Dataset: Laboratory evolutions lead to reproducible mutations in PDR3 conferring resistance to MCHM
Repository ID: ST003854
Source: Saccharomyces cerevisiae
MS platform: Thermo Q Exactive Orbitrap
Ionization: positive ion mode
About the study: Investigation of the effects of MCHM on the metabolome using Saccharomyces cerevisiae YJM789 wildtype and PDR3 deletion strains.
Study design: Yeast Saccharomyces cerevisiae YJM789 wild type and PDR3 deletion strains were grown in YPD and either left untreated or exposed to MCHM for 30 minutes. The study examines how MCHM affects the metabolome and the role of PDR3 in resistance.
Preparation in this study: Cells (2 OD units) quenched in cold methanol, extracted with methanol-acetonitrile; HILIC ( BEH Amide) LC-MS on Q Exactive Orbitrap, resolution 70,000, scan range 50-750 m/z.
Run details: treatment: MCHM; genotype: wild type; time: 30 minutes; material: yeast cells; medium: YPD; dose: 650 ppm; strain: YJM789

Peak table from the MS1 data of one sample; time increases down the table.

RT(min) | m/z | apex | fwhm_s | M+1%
1.66 | 158.913 | 6.4e5 | 3 | -
1.66 | 395.169 | 5.0e5 | 5 | -
1.66 | 288.149 | 4.5e5 | 3 | -
1.66 | 196.869 | 4.4e5 | 3 | -
1.66 | 152.057 | 3.6e5 | 3 | -
1.66 | 215.093 | 2.7e5 | 6 | -
1.66 | 94.066 | 1.0e5 | 6 | -
1.67 | 91.053 | 1.6e6 | 5 | -
1.67 | 285.968 | 1.4e6 | 3 | -
1.67 | 106.951 | 1.0e6 | 4 | -
1.67 | 174.938 | 7.0e5 | 3 | -
1.67 | 180.895 | 6.1e5 | 3 | -
1.67 | 368.037 | 5.6e5 | 4 | -
1.67 | 379.195 | 3.8e5 | 2 | -
1.67 | 248.882 | 3.4e5 | 3 | -
1.68 | 202.007 | 3.1e6 | 4 | -
1.68 | 337.981 | 3.0e6 | 3 | -
1.68 | 242.926 | 2.1e6 | 4 | -
1.68 | 405.969 | 2.0e6 | 4 | -
1.68 | 175.046 | 1.6e6 | 3 | -
1.68 | 381.024 | 1.3e6 | 3 | -
1.68 | 449.011 | 1.1e6 | 2 | -
1.68 | 313.036 | 1.0e6 | 2 | -
1.68 | 516.999 | 1.0e6 | 3 | -
1.68 | 245.049 | 8.1e5 | 2 | -
1.68 | 584.986 | 6.1e5 | 3 | -
1.68 | 353.180 | 5.9e5 | 4 | -
1.68 | 176.066 | 5.0e5 | 5 | -
1.68 | 226.045 | 4.5e5 | 3 | -
1.68 | 216.923 | 3.9e5 | 5 | -
1.68 | 310.913 | 3.9e5 | 5 | -
1.68 | 210.050 | 2.8e5 | 4 | -
1.68 | 411.925 | 2.5e5 | 3 | -
1.68 | 479.912 | 2.4e5 | 3 | -
1.68 | 166.917 | 2.2e5 | 5 | -
1.68 | 243.942 | 1.7e5 | 5 | -
1.68 | 429.319 | 1.6e5 | 6 | -
1.68 | 160.035 | 1.5e5 | 4 | -
1.68 | 659.340 | 1.4e5 | 3 | -
1.70 | 164.921 | 3.1e6 | 6 | -
1.70 | 525.304 | 2.7e6 | 3 | 27
1.70 | 294.939 | 2.5e6 | 5 | -
1.70 | 140.068 | 2.2e6 | 8 | -
1.70 | 569.267 | 2.1e6 | 3 | -
1.70 | 142.939 | 2.0e6 | 5 | -
1.70 | 547.286 | 1.9e6 | 3 | -
1.70 | 326.133 | 1.9e6 | 4 | 10
1.70 | 362.927 | 1.7e6 | 5 | -
1.70 | 232.908 | 1.6e6 | 6 | -
1.70 | 183.965 | 1.6e6 | 9 | -
1.70 | 331.198 | 1.2e6 | 5 | -
1.70 | 348.114 | 1.0e6 | 2 | -
1.70 | 473.956 | 1.0e6 | 4 | -
1.70 | 300.896 | 9.6e5 | 5 | -
1.70 | 370.096 | 7.4e5 | 2 | -
1.70 | 65.014 | 7.0e5 | 8 | -
1.70 | 305.154 | 5.7e5 | 4 | -
1.70 | 162.050 | 4.9e5 | 5 | -
1.70 | 106.040 | 4.8e5 | 7 | -
1.70 | 541.944 | 4.5e5 | 4 | -
1.70 | 259.117 | 3.2e5 | 4 | -
1.70 | 199.991 | 3.1e5 | 5 | -
1.70 | 313.075 | 2.5e5 | 3 | -
1.70 | 343.938 | 2.4e5 | 4 | -
1.70 | 80.949 | 2.4e5 | 6 | -
1.70 | 91.981 | 1.9e5 | 4 | -
1.70 | 367.047 | 1.8e5 | 3 | -
1.70 | 209.090 | 1.4e5 | 3 | -
1.70 | 175.954 | 1.1e5 | 4 | -
1.71 | 230.114 | 1.5e6 | 3 | -
1.71 | 326.705 | 1.3e6 | 2 | -
1.71 | 237.135 | 9.2e5 | 5 | -
1.71 | 280.129 | 8.7e5 | 3 | -
1.71 | 608.340 | 6.6e5 | 3 | -
1.71 | 358.096 | 5.6e5 | 4 | -
1.71 | 229.119 | 5.2e5 | 3 | -
1.71 | 90.068 | 4.7e5 | 4 | -
1.71 | 318.130 | 4.2e5 | 3 | -
1.71 | 205.947 | 3.3e5 | 6 | -
1.71 | 299.059 | 3.2e5 | 5 | -
1.71 | 331.209 | 2.1e5 | 8 | -
1.71 | 436.870 | 1.9e5 | 5 | -
1.71 | 437.193 | 1.7e5 | 7 | -
1.71 | 83.022 | 1.6e5 | 5 | -
1.71 | 262.888 | 1.5e5 | 8 | -
1.71 | 225.035 | 1.4e5 | 5 | -
1.71 | 236.116 | 1.2e5 | 4 | -
1.71 | 381.188 | 9.9e4 | 5 | -
1.72 | 268.127 | 2.6e6 | 4 | 12
1.72 | 387.162 | 2.3e6 | 3 | -
1.72 | 276.171 | 2.3e6 | 3 | 16
1.72 | 276.143 | 1.9e6 | 4 | -
1.72 | 332.182 | 1.5e6 | 4 | -
1.72 | 255.158 | 1.2e6 | 4 | -
1.72 | 371.240 | 1.1e6 | 4 | -
1.72 | 64.015 | 1.0e6 | 4 | -
1.72 | 290.109 | 9.8e5 | 4 | -
1.72 | 263.098 | 9.4e5 | 5 | -
1.72 | 291.093 | 8.8e5 | 5 | -
1.72 | 455.149 | 8.6e5 | 3 | -
